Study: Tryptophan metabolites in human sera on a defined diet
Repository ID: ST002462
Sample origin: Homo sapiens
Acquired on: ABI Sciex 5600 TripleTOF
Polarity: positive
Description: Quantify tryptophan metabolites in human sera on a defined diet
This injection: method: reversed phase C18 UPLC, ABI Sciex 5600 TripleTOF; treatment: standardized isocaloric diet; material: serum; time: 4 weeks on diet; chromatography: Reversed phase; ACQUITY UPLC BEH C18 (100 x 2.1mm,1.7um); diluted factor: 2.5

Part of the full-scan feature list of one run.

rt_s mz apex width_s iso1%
97 111.017 1.6e2 14 -
97 101.031 1.2e2 18 -
97 372.145 1.2e2 21 -
97 371.360 8.9e1 23 -
97 219.128 7.4e1 34 -
97 166.103 7.0e1 34 -
97 113.142 6.5e1 30 -
97 173.098 6.4e1 21 -
97 93.043 5.6e1 9 -
97 99.125 5.2e1 28 -
97 172.149 5.2e1 14 -
97 221.178 5.0e1 18 -
97 125.108 5.0e1 64 -
97 60.084 3.7e1 32 -
97 143.120 3.7e1 48 -
97 98.104 3.6e1 21 -
97 83.091 2.3e1 21 -
97 57.073 2.0e1 34 -
99 391.332 2.1e2 18 -
99 313.182 1.7e2 25 -
99 465.502 1.4e2 14 -
99 234.118 1.2e2 46 -
99 327.115 1.1e2 51 -
99 199.126 1.0e2 14 -
99 148.089 7.7e1 18 -
99 109.074 7.5e1 23 -
99 169.211 6.6e1 18 -
99 163.127 6.4e1 48 -
99 121.111 6.0e1 39 -
99 196.115 4.1e1 18 -
99 148.108 3.6e1 23 -
101 55.057 3.2e1 41 -
104 136.052 2.5e2 14 -
104 87.051 1.8e2 14 -
104 135.055 1.4e2 18 -
104 185.109 1.2e2 14 -
104 154.065 1.2e2 16 -
104 206.138 1.0e2 14 -
104 209.139 9.5e1 28 -
104 100.121 6.2e1 9 -
104 184.151 5.7e1 34 -
104 156.119 4.8e1 23 -
104 161.111 4.0e1 32 -
106 90.062 7.1e1 14 -
106 108.054 6.6e1 34 -
106 97.072 5.1e1 60 -
106 97.036 5.1e1 39 -
106 171.081 5.1e1 25 -
106 111.091 5.0e1 37 -
106 127.088 3.5e1 21 -
106 191.124 3.1e1 25 -
108 129.066 1.8e2 16 -
108 102.101 1.7e2 9 -
108 202.128 1.5e2 11 -
108 69.049 1.4e2 41 -
108 253.208 1.2e2 11 -
108 205.112 1.1e2 16 -
108 132.077 9.9e1 39 -
108 139.052 8.1e1 21 -
108 207.196 7.4e1 16 -
108 151.090 6.4e1 18 -
108 105.078 5.3e1 16 -
108 75.048 5.1e1 60 -
111 74.065 9.0e1 94 -
111 157.112 6.4e1 16 -
111 62.993 4.8e1 28 -
111 229.095 4.3e1 18 -
113 133.942 2.3e2 25 -
113 59.052 1.8e2 67 -
113 160.112 1.5e2 16 -
113 142.099 1.3e2 18 -
113 217.131 1.0e2 11 -
113 107.915 9.4e1 21 -
113 182.102 9.0e1 39 -
113 156.081 6.2e1 41 -
113 170.135 6.1e1 18 -
113 88.082 5.0e1 41 -
113 120.092 4.7e1 48 -
113 171.165 3.8e1 23 -
113 126.981 3.4e1 14 -
115 131.942 2.2e2 32 -
115 150.944 1.4e2 30 -
115 135.938 1.2e2 25 -
115 152.084 9.5e1 23 -
115 168.119 6.2e1 14 -
115 119.098 6.2e1 57 -
115 355.152 5.9e1 16 -
115 121.039 5.5e1 53 -
115 355.116 5.2e1 28 -
115 137.935 5.1e1 9 -
115 109.912 2.7e1 18 -
117 129.946 4.3e1 14 -
117 148.054 4.2e1 37 -
117 126.102 3.7e1 44 -
117 92.908 2.8e1 16 -
120 184.076 9.2e1 25 -
120 177.074 6.2e1 41 -
120 199.130 5.6e1 23 -
120 166.067 5.0e1 23 -
122 167.072 4.5e2 14 -
122 223.088 7.7e1 25 -
122 170.100 6.4e1 12 -
122 124.086 5.2e1 41 -
122 90.910 4.7e1 37 -
124 162.074 4.3e2 11 -
124 145.046 1.6e2 11 -
124 199.067 6.8e1 11 -
124 70.069 5.2e1 32 -
124 146.132 5.1e1 18 -
124 131.065 3.7e1 14 -
124 149.949 3.6e1 18 -
124 115.060 3.4e1 21 -
127 183.069 3.4e2 14 -
127 174.072 1.2e2 16 -
129 136.087 2.5e2 18 -
129 94.072 2.3e2 16 -
129 144.079 2.2e2 14 -
129 146.073 1.3e2 11 -
129 188.077 8.6e1 21 -
129 220.202 8.5e1 16 -
129 226.286 8.2e1 34 -
129 293.889 7.9e1 21 -
129 104.079 6.3e1 9 -
129 122.072 5.8e1 18 -
129 150.071 5.0e1 16 -
129 147.042 4.1e1 28 -
129 139.089 4.1e1 21 -
129 191.012 4.0e1 23 -
129 145.148 3.6e1 14 -
129 146.949 2.8e1 37 -
131 203.993 4.7e2 9 -
131 192.053 2.4e2 44 -
131 146.041 2.0e2 28 -
131 175.994 1.9e2 21 -
131 153.002 1.8e2 9 -
131 172.112 1.6e2 12 -
131 224.095 1.4e2 14 -
131 139.016 1.3e2 11 -
131 147.951 1.2e2 16 -
131 297.291 1.2e2 23 -
131 112.085 1.1e2 48 -
131 279.193 1.0e2 23 -
131 170.097 1.0e2 14 -
131 183.126 9.7e1 16 -
131 202.974 9.6e1 7 -
131 143.047 9.3e1 55 -
131 107.094 8.9e1 11 -
131 81.075 8.6e1 16 -
131 231.099 8.0e1 9 -
131 132.114 6.8e1 28 -
131 128.044 6.0e1 28 -
134 234.044 5.7e2 9 -
134 155.018 2.5e2 16 -
134 189.027 2.0e2 11 -
134 143.014 1.1e2 9 -
134 206.998 9.7e1 9 -
134 151.126 7.2e1 37 -
134 125.003 6.7e1 11 -
134 111.971 6.1e1 14 -
134 200.975 5.4e1 25 -
134 198.097 4.5e1 21 -
134 101.032 3.5e1 32 -
136 279.126 2.1e2 16 -
136 190.013 1.5e2 16 -
136 124.051 1.0e2 21 -
136 367.345 7.6e1 28 -
138 91.061 5.5e2 9 -
138 77.043 4.8e2 7 -
138 79.059 4.8e2 7 -
138 102.055 3.2e2 7 -
138 77.019 1.9e2 7 -
138 355.149 1.2e2 16 -
138 122.975 8.2e1 46 -
138 117.065 5.4e1 32 -
138 171.013 4.8e1 23 -
140 129.081 6.0e2 18 -
140 148.089 4.5e2 9 -
140 93.077 4.4e2 9 -
140 194.137 3.2e2 12 -
140 128.080 2.8e2 11 -
140 118.075 2.5e2 7 -
140 105.079 2.4e2 7 -
140 174.130 2.2e2 12 -
140 157.111 2.1e2 23 -
140 170.134 2.0e2 14 -
140 125.071 1.5e2 28 -
140 185.004 1.4e2 23 -
140 186.133 1.3e2 21 -
140 103.963 1.1e2 28 -
140 172.148 9.9e1 23 -
140 139.124 9.7e1 60 -
140 99.125 8.2e1 25 -
140 123.055 6.9e1 11 -
140 75.951 4.8e1 14 -
143 221.140 1.1e2 21 -
143 369.359 1.0e2 46 -
143 113.069 1.0e2 14 -
143 121.036 9.5e1 18 -
143 141.067 9.4e1 14 -
143 169.211 7.0e1 28 -
145 279.165 2.7e2 9 -
145 101.068 2.3e2 14 -
145 130.098 2.2e2 11 -
145 250.063 1.3e2 32 -
145 184.117 1.2e2 14 -
145 162.128 7.7e1 23 -
145 180.119 7.6e1 18 -
145 118.951 7.5e1 18 -
145 143.095 6.1e1 76 -
145 255.262 5.9e1 32 -
150 243.111 4.5e2 18 -
150 203.074 3.0e2 41 -
150 139.089 2.1e2 7 -
150 187.079 1.9e2 60 -
150 142.978 1.0e2 9 -
150 181.112 8.0e1 18 -
150 139.056 7.6e1 25 -
150 217.027 7.6e1 21 -
150 146.946 7.2e1 21 -
150 109.075 6.6e1 53 -
150 153.082 5.8e1 23 -
150 223.088 5.6e1 23 -
150 111.090 5.5e1 9 -
152 223.131 4.7e2 11 -
154 371.146 2.9e2 28 -
154 465.502 2.2e2 18 -
154 383.338 2.0e2 16 -
154 271.296 2.0e2 23 -
154 101.950 1.7e2 18 -
154 392.334 1.4e2 16 -
154 182.981 1.3e2 12 -
154 151.126 1.3e2 7 -
154 258.916 1.3e2 23 -
154 215.998 1.0e2 34 -
154 172.996 1.0e2 25 -
154 369.398 8.0e1 48 -
154 221.179 7.3e1 21 -
154 135.939 6.5e1 46 -
154 158.170 5.8e1 64 -
154 159.060 3.8e1 23 -
157 141.972 4.6e2 23 -
157 61.043 3.1e2 39 -
157 190.953 2.8e2 34 -
157 99.976 2.7e2 44 -
157 236.964 2.6e2 39 -
157 167.934 1.4e2 18 -
157 327.116 1.4e2 23 -
157 274.044 9.8e1 14 -
157 218.950 8.0e1 21 -
157 270.310 6.7e1 60 -
157 95.980 4.0e1 18 -
159 217.129 7.3e2 14 15
159 353.359 7.0e2 16 -
159 211.130 6.5e2 14 -
159 157.982 6.3e2 9 -
159 113.973 6.0e2 25 -
159 195.932 5.9e2 21 -
159 143.973 5.8e2 34 -
159 225.282 5.8e2 14 -
159 97.975 5.5e2 23 -
159 128.962 5.1e2 14 -
159 149.038 4.4e2 16 -
159 216.055 4.4e2 9 -
159 149.106 4.3e2 12 -
159 113.141 4.1e2 9 -
159 91.061 4.0e2 9 -
159 98.993 3.8e2 14 -
159 140.106 3.8e2 23 -
159 141.177 3.5e2 11 -
159 284.052 3.4e2 11 -
159 114.981 3.3e2 34 -
159 234.008 3.2e2 11 -
159 205.108 3.2e2 23 -
159 220.205 3.1e2 12 -
159 167.086 3.1e2 11 -
159 368.348 2.9e2 16 -
159 156.982 2.8e2 14 -
159 335.165 2.7e2 9 -
159 154.982 2.6e2 14 -
159 220.136 2.6e2 46 -
159 104.017 2.5e2 16 -
159 384.347 2.4e2 16 -
159 84.966 2.4e2 32 -
159 145.967 2.4e2 21 -
159 138.069 2.3e2 12 -
159 145.145 2.2e2 14 -
159 163.090 2.2e2 12 -
159 108.053 2.2e2 9 -
159 86.067 2.2e2 14 -
159 213.144 2.2e2 7 -
159 302.044 2.2e2 14 -
159 371.362 2.2e2 16 -
159 128.982 2.1e2 23 -
159 355.112 2.1e2 25 -
159 112.058 2.1e2 9 -
159 234.117 2.1e2 23 -
159 143.047 2.1e2 12 -
159 83.055 2.0e2 12 -
159 263.071 2.0e2 14 -
159 122.107 1.9e2 16 -
159 86.102 1.8e2 9 -
159 140.086 1.8e2 9 -
159 119.098 1.6e2 9 -
159 253.208 1.6e2 16 -
159 243.913 1.6e2 14 -
159 148.112 1.5e2 14 -
159 121.074 1.5e2 9 -
159 99.052 1.5e2 37 -
159 110.970 1.4e2 25 -
159 131.130 1.4e2 23 -
159 127.159 1.4e2 32 -
159 192.081 1.4e2 11 -
159 163.055 1.3e2 14 -
159 85.108 1.1e2 18 -
159 235.194 1.1e2 25 -
159 104.079 1.1e2 18 -
159 125.112 1.1e2 18 -
159 113.117 1.1e2 34 -
159 111.972 1.1e2 16 -
159 170.134 9.7e1 23 -
159 140.972 8.8e1 30 -
159 133.112 8.6e1 21 -
159 121.112 8.2e1 25 -
159 262.886 8.1e1 16 -
159 116.117 8.0e1 16 -
159 111.126 7.9e1 37 -
159 130.169 5.7e1 18 -
159 105.042 5.1e1 18 -
161 240.130 7.1e2 7 -
161 199.128 2.5e2 14 -
163 313.179 2.7e2 16 -
163 175.995 1.7e2 23 -
163 218.011 1.7e2 7 -
163 180.085 8.6e1 11 -
163 171.165 8.6e1 30 -
163 224.094 8.5e1 14 -
163 241.910 6.8e1 18 -
163 174.093 5.8e1 28 -
163 253.982 5.7e1 25 -
166 122.069 3.2e2 9 -
166 85.948 6.3e1 32 -
166 115.949 6.2e1 39 -
166 303.919 5.6e1 16 -
166 116.983 5.4e1 30 -
166 151.090 4.6e1 16 -
170 128.003 5.9e1 11 -
170 75.049 5.0e1 34 -
173 156.002 6.9e2 7 -
173 127.085 4.3e2 7 -
173 123.066 3.9e2 25 -
173 127.051 3.5e2 28 -
173 100.120 3.2e2 7 -
173 100.965 2.5e2 37 -
173 126.068 2.5e2 9 -
173 132.077 2.3e2 11 -
173 159.129 2.2e2 16 -
173 126.980 2.2e2 18 -
173 171.125 1.8e2 18 -
173 161.027 1.8e2 14 -
173 159.979 1.8e2 53 -
173 193.141 1.7e2 16 -
173 128.081 1.7e2 23 -
173 56.968 1.7e2 9 -
173 146.131 1.5e2 14 -
173 141.082 1.3e2 14 -
173 140.001 1.1e2 25 -
173 202.128 1.1e2 60 -
173 215.111 1.0e2 21 -
173 100.941 1.0e2 57 -
173 239.265 9.7e1 32 -
173 123.128 8.4e1 16 -
173 229.141 7.6e1 14 -
173 211.167 5.5e1 14 -
175 53.847 7.2e1 103 -
177 219.197 3.2e2 34 -
177 200.095 2.1e2 25 -
177 466.511 1.7e2 30 -
177 107.960 1.2e2 37 -
177 135.056 1.2e2 16 -
177 154.102 1.0e2 12 -
177 142.979 7.7e1 23 -
177 191.955 6.7e1 18 -
180 156.117 1.0e2 18 -
180 196.119 1.0e2 18 -
180 55.057 3.6e1 28 -
182 157.114 5.0e1 16 -
184 117.067 6.2e2 9 -
184 160.111 5.6e2 7 -
184 225.098 5.3e2 11 -
184 113.070 2.6e2 11 -
184 171.082 2.1e2 11 -
184 158.096 1.4e2 16 -
184 259.039 7.6e1 14 -
186 185.100 7.4e2 16 -
186 149.074 3.9e2 16 -
186 371.146 3.5e2 11 -
186 351.350 3.0e2 11 -
186 190.953 2.7e2 34 -
186 275.920 2.2e2 34 -
186 234.007 2.0e2 14 -
